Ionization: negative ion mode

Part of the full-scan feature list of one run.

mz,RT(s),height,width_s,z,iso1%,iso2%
141.019,134,3.3e1,2,-,-,-
479.037,134,3.1e1,4,-,-,-
135.044,134,4.6e1,3,-,-,-
669.062,134,1.0e1,3,-,-,-
629.172,135,4.3e1,3,-,-,-
134.867,135,2.6e1,5,-,-,-
362.032,135,6.8e1,5,-,-,-
541.157,135,4.3e1,7,-,-,-
116.929,136,2.3e1,7,-,-,-
697.025,136,2.3e1,4,-,-,-
593.127,136,1.3e1,3,-,-,-
719.049,138,2.1e1,3,-,-,-
787.024,138,1.1e1,3,-,-,-
259.010,138,7.1e1,3,-,-,-
274.991,138,4.9e1,2,-,-,-
800.016,138,4.4e1,2,-,-,-
442.967,138,3.2e1,3,-,-,-
168.892,138,1.5e1,4,-,-,-
801.991,138,1.3e1,2,-,-,-
309.114,139,8.2e1,4,-,-,-
152.897,139,3.2e1,6,-,-,-
195.033,139,2.2e1,3,-,-,-
310.122,139,1.7e1,3,-,-,-
573.121,139,5.1e1,3,-,-,-
147.065,140,8.8e1,3,-,-,-
590.039,140,3.6e1,2,-,-,-
306.076,140,3.4e1,7,-,-,-
589.022,140,2.5e1,4,-,-,-
445.982,140,1.1e1,5,-,-,-
532.123,140,9.1e0,4,-,-,-
422.016,140,1.4e1,3,-,-,-
643.111,141,7.1e1,3,-,-,-
620.014,141,1.2e1,5,-,-,-
646.120,141,9.8e0,3,-,-,-
613.132,141,2.3e1,4,-,-,-
102.946,141,1.1e1,4,-,-,-
341.094,142,5.5e1,4,-,-,-
360.020,142,4.0e1,7,-,-,-
284.124,142,3.5e1,4,-,-,-
555.170,142,4.2e1,2,-,-,-
134.860,142,1.5e1,3,-,-,-
198.125,142,9.1e0,3,-,-,-
348.088,143,3.8e1,2,-,-,-
404.057,143,1.7e1,4,-,-,-
400.072,144,2.4e1,3,-,-,-
422.015,144,1.5e1,5,-,-,-
163.039,145,7.0e1,3,-,-,-
119.049,145,3.5e1,3,-,-,-
180.063,145,3.0e1,3,-,-,-
606.076,146,1.0e1,4,-,-,-
579.028,146,9.1e0,5,-,-,-
367.073,146,5.6e1,3,-,-,-
103.054,146,1.7e1,2,-,-,-
183.014,146,1.5e1,5,-,-,-
588.116,146,1.2e1,2,-,-,-
738.108,147,6.4e1,3,-,-,-
397.009,147,3.5e1,4,-,-,-
613.147,147,2.1e1,5,-,-,-
741.081,147,1.3e1,2,-,-,-
395.010,147,8.8e1,3,-,-,-
349.024,147,6.4e1,2,-,-,-
721.142,147,4.9e1,3,-,-,-
101.025,147,4.5e1,4,-,-,-
701.079,147,1.5e1,5,-,-,-
393.122,147,1.1e1,2,-,-,-
458.000,147,1.1e1,3,-,-,-
143.034,147,9.6e0,4,-,-,-
161.043,148,3.6e1,3,-,-,-
402.995,148,3.1e1,3,-,-,-
113.022,148,2.8e1,3,-,-,-
572.129,148,3.2e1,5,-,-,-
111.008,149,1.0e1,3,-,-,-
396.028,150,3.8e1,6,-,-,-
704.138,150,1.0e1,3,-,-,-
574.112,150,1.4e1,3,-,-,-
673.158,151,2.7e1,2,-,-,-
537.091,151,1.0e1,5,-,-,-
612.152,151,2.6e1,9,-,-,-
449.110,152,5.0e1,3,-,-,-
359.025,152,2.2e1,6,-,-,-
102.949,152,1.0e1,3,-,-,-
253.037,154,7.2e1,5,-,-,-
103.054,154,4.3e1,3,-,-,-
122.025,154,3.0e1,2,-,-,-
595.066,154,5.0e1,2,-,-,-
133.016,154,3.0e1,3,-,-,-
344.904,154,1.8e1,3,-,-,-
649.054,154,1.1e1,3,-,-,-
1018.197,155,1.9e1,5,-,-,-
408.878,155,1.0e1,4,-,-,-
210.898,155,8.6e0,4,-,-,-
786.019,155,7.0e1,2,-,-,-
868.986,155,7.0e1,3,-,-,-
248.847,155,5.8e1,3,-,-,-
274.987,155,5.2e1,3,-,-,-
164.021,155,5.2e1,3,-,-,-
447.998,155,2.6e1,3,-,-,-
531.922,155,1.1e1,3,-,-,-
227.025,156,2.6e1,3,-,-,-
152.892,156,3.9e1,4,-,-,-
